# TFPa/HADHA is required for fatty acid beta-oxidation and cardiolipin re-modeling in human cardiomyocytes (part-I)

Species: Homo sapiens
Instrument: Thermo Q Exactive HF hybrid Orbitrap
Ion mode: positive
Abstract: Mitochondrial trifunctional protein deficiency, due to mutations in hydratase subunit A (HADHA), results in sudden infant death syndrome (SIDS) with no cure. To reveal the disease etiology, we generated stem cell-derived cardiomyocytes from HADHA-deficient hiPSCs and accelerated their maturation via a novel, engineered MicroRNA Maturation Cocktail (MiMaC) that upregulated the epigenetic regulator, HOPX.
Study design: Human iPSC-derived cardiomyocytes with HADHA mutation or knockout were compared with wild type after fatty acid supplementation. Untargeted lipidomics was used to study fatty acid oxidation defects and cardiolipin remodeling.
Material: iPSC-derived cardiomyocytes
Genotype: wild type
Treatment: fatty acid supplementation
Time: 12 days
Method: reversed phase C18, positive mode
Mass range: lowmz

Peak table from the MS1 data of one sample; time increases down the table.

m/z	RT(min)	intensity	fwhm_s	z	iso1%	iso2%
838.5587	3.88	2.6e5	3	1	66	-
798.5640	3.89	4.3e5	3	1	45	26
135.0837	3.89	4.2e5	58	-	-	-
187.0575	3.89	4.0e5	48	-	-	-
858.6224	3.89	3.7e5	2	1	63	-
776.5799	3.89	3.7e5	3	1	65	-
809.4668	3.89	2.5e5	3	1	38	-
480.4060	3.89	1.9e5	2	-	-	-
196.1790	3.89	1.7e5	9	-	-	-
815.4811	3.90	1.8e6	4	1	44	-
380.2794	3.90	1.4e6	43	1	28	-
816.5755	3.90	8.5e5	2	1	56	-
642.2104	3.90	7.7e5	2	1	63	47
753.5060	3.90	6.4e5	2	1	43	15
352.2482	3.90	4.9e5	24	1	26	-
188.0547	3.90	4.0e5	49	-	-	-
139.1230	3.90	3.6e5	76	-	-	-
873.4396	3.90	3.4e5	4	1	57	44
520.4362	3.90	3.2e5	13	-	-	-
447.3829	3.90	3.0e5	3	-	-	-
774.5641	3.90	2.2e5	2	1	47	-
872.6365	3.90	2.2e5	2	1	54	-
131.1623	3.91	1.7e6	8	-	-	-
300.1444	3.91	5.7e5	52	-	-	-
433.3309	3.91	5.0e5	11	1	28	-
323.1965	3.91	3.0e5	31	-	-	-
415.2113	3.91	1.7e5	23	-	-	-
931.3960	3.91	1.7e5	2	-	-	-
350.2542	3.91	2.6e5	23	1	18	-
559.5199	3.91	2.3e5	6	-	-	-
131.1623	3.93	1.8e6	9	1	6	-
135.0837	3.93	4.0e5	3	-	-	-
636.4963	3.94	1.9e6	3	1	36	8
214.1018	3.95	8.4e5	19	-	-	-
512.4671	3.95	1.8e5	3	-	-	-
752.5216	3.96	1.7e5	6	-	-	-
496.3996	3.97	3.2e5	3	1	35	-
198.1766	3.97	2.0e5	4	-	-	-
480.4056	3.98	5.5e5	2	1	27	-
463.3781	3.98	4.9e5	3	-	-	-
216.9227	3.98	3.5e5	14	-	-	-
130.1613	3.98	3.4e5	12	-	-	-
455.3132	3.98	3.3e5	6	1	38	-
226.9512	3.98	3.0e5	15	-	-	-
242.1205	3.98	2.6e5	45	-	-	-
453.4776	3.98	2.5e5	3	-	-	-
900.5588	3.98	2.3e5	3	1	79	-
623.5031	3.98	1.8e5	3	-	-	-
550.4828	3.98	3.8e5	3	1	37	-
508.4362	3.98	2.2e5	3	1	41	-
905.5153	3.98	1.8e5	2	1	51	-
213.2321	3.99	1.8e5	4	-	-	-
226.2167	4.00	1.9e5	18	-	-	-
214.0705	4.01	1.7e5	8	-	-	-
545.5041	4.02	1.2e6	4	1	40	-
841.4965	4.02	5.2e5	3	1	43	-
135.0837	4.02	4.1e5	6	-	-	-
814.5590	4.03	1.2e6	3	1	42	16
819.5144	4.03	9.9e5	3	1	37	18
363.2892	4.03	6.4e5	3	1	25	-
797.5332	4.03	4.5e5	3	1	39	-
838.5593	4.03	4.3e5	5	1	49	-
662.5118	4.03	4.1e5	3	-	-	-
592.4334	4.03	3.9e5	3	1	48	-
843.5141	4.03	3.3e5	7	1	43	-
614.4096	4.03	2.6e5	7	1	30	-
437.4098	4.03	2.4e5	2	-	-	-
338.2770	4.03	2.3e5	3	-	-	-
865.4966	4.03	1.9e5	3	-	-	-
354.3730	4.03	1.8e5	2	-	-	-
279.1769	4.03	1.8e5	42	-	-	-
702.5067	4.03	1.7e5	3	-	-	-
447.3825	4.03	1.7e5	3	-	-	-
899.4545	4.03	1.7e5	4	-	-	-
1175.7021	4.04	8.7e5	3	1	72	25
152.0473	4.04	3.4e5	50	-	-	-
778.5381	4.04	3.3e5	3	-	-	-
1153.7199	4.05	1.2e6	3	1	66	25
1197.6832	4.05	3.0e5	3	1	64	-
700.5725	4.05	2.6e5	3	1	40	-
797.9278	4.05	1.7e5	4	3	120	-
483.4408	4.05	1.7e5	4	-	-	-
675.5437	4.06	2.0e6	3	1	34	11
712.5278	4.06	1.2e6	3	1	37	11
547.5198	4.06	4.2e5	7	1	38	-
697.5258	4.06	3.8e5	3	1	44	-
594.4495	4.06	3.3e5	3	1	42	-
279.1449	4.06	1.8e5	12	-	-	-
131.1623	4.08	1.8e6	6	-	-	-
776.2322	4.09	1.1e6	3	1	63	56
788.5435	4.09	3.2e5	3	1	41	-
531.4884	4.10	3.0e5	3	1	42	-
864.5750	4.10	2.2e5	3	1	64	-
303.1468	4.10	1.6e5	15	-	-	-
198.1766	4.11	2.5e5	9	-	-	-
755.5411	4.11	2.3e5	4	1	30	-
791.4808	4.14	4.7e5	3	-	-	-
338.2326	4.14	2.9e5	44	-	-	-
729.5045	4.14	1.9e5	2	-	-	-
769.4984	4.14	1.0e6	3	1	45	-
804.5537	4.14	7.2e5	3	1	46	11
435.3595	4.14	3.8e5	3	1	23	-
214.0739	4.14	3.5e5	34	-	-	-
214.1086	4.14	2.0e5	6	-	-	-
279.1770	4.14	1.9e5	4	-	-	-
723.5412	4.15	1.3e6	3	1	48	12
764.5435	4.15	1.2e6	4	1	47	13
747.5167	4.15	7.6e5	4	1	47	13
538.3678	4.15	3.8e5	6	1	44	-
522.4645	4.15	2.3e5	2	-	-	-
311.2581	4.15	2.1e5	5	-	-	-
700.4884	4.15	2.0e5	1	-	-	-
819.5143	4.16	1.4e6	3	1	44	14
313.2735	4.16	1.2e6	4	1	21	-
841.4969	4.16	5.5e5	3	1	48	-
389.3049	4.16	4.6e5	3	1	39	-
561.5351	4.16	4.0e5	2	1	38	-
845.5298	4.16	3.8e5	3	1	48	-
340.3573	4.16	2.6e5	2	-	-	-
867.5104	4.16	1.7e5	2	-	-	-
361.2734	4.17	1.6e6	3	1	30	-
907.3278	4.17	4.1e5	5	-	-	-
823.5482	4.17	3.4e5	4	-	-	-
797.5322	4.18	1.2e6	3	1	48	16
840.5745	4.18	1.1e6	4	1	43	-
463.3780	4.18	1.8e5	2	-	-	-
779.5194	4.18	3.4e5	3	-	-	-
214.1052	4.18	3.3e5	5	-	-	-
912.4149	4.18	2.1e5	3	-	-	-
998.5235	4.18	2.1e5	3	-	-	-
959.3411	4.18	1.6e5	2	-	-	-
217.3391	4.19	1.5e6	3	2	18	-
984.5085	4.19	1.3e6	3	1	65	20
942.4618	4.19	1.3e6	4	1	64	26
217.3460	4.19	9.2e5	3	2	19	-
217.5900	4.19	8.9e5	3	-	-	-
221.5956	4.19	6.6e5	3	2	13	-
927.4257	4.19	6.4e5	3	1	93	-
929.4436	4.19	5.7e5	3	1	18	-
217.5968	4.19	5.5e5	3	-	-	-
221.8464	4.19	4.1e5	3	-	-	-
221.6025	4.19	4.1e5	3	-	-	-
788.5436	4.19	3.4e5	2	1	52	-
778.5375	4.19	2.9e5	5	-	-	-
221.8532	4.19	2.4e5	3	-	-	-
719.5691	4.19	2.0e5	2	-	-	-
457.3884	4.20	8.1e5	3	1	34	-
557.1853	4.20	4.3e5	2	-	-	-
908.3320	4.20	2.4e5	4	1	35	-
239.1150	4.20	2.3e5	3	-	-	-
900.4143	4.20	2.2e5	3	-	-	-
214.9519	4.20	1.8e5	2	-	-	-
213.2284	4.21	1.9e5	4	-	-	-
440.3811	4.21	8.5e5	3	-	-	-
935.7516	4.21	7.5e5	3	1	53	-
1054.4233	4.21	2.6e5	2	-	-	-
387.2892	4.21	1.8e5	3	-	-	-
755.5198	4.22	1.8e6	3	1	38	12
559.5196	4.22	1.0e6	3	1	42	-
545.5039	4.22	3.1e5	7	-	-	-
146.0634	4.22	2.1e5	5	-	-	-
495.3449	4.22	2.0e5	2	-	-	-
131.1623	4.23	1.8e6	9	-	-	-
214.1013	4.23	8.0e5	11	-	-	-
502.4463	4.23	6.3e5	4	1	43	-
447.3467	4.23	5.9e5	16	-	-	-
281.1649	4.23	5.3e5	75	-	-	-
198.1766	4.23	3.1e5	6	-	-	-
558.5093	4.23	2.2e5	2	-	-	-
142.0039	4.23	2.0e5	5	-	-	-
214.0312	4.23	1.9e5	16	-	-	-
448.3906	4.23	3.8e5	3	1	19	-
811.4829	4.23	1.9e5	3	-	-	-
817.4966	4.24	1.1e6	3	1	42	-
469.3649	4.24	6.6e5	2	1	36	-
818.5903	4.24	5.5e5	5	1	42	-
492.4406	4.24	3.7e5	2	1	52	-
875.4544	4.24	2.1e5	2	-	-	-
860.6374	4.24	1.8e5	4	1	68	-
158.1538	4.24	1.7e5	18	-	-	-
383.3306	4.25	2.4e5	2	-	-	-
427.3777	4.26	4.3e5	3	1	31	-
444.4047	4.26	3.8e5	4	-	-	-
187.0575	4.26	3.8e5	24	-	-	-
854.5696	4.26	3.0e5	3	1	58	-
677.5591	4.27	4.2e5	3	1	44	-
549.4879	4.27	2.3e5	3	-	-	-
338.3415	4.27	2.1e5	8	-	-	-
805.5563	4.27	1.7e5	3	-	-	-
431.3517	4.27	1.7e5	2	-	-	-
905.5924	4.27	1.6e5	2	-	-	-
447.3831	4.28	5.6e5	3	-	-	-
738.5653	4.28	4.4e5	2	1	35	-
734.5701	4.28	3.2e5	3	1	57	-
393.2899	4.28	2.4e5	22	-	-	-
897.4809	4.28	2.1e5	3	-	-	-
798.5709	4.28	1.9e5	4	-	-	-
313.2735	4.28	1.8e5	2	-	-	-
903.4972	4.29	8.6e5	4	1	47	-
814.5949	4.29	3.0e5	2	1	44	-
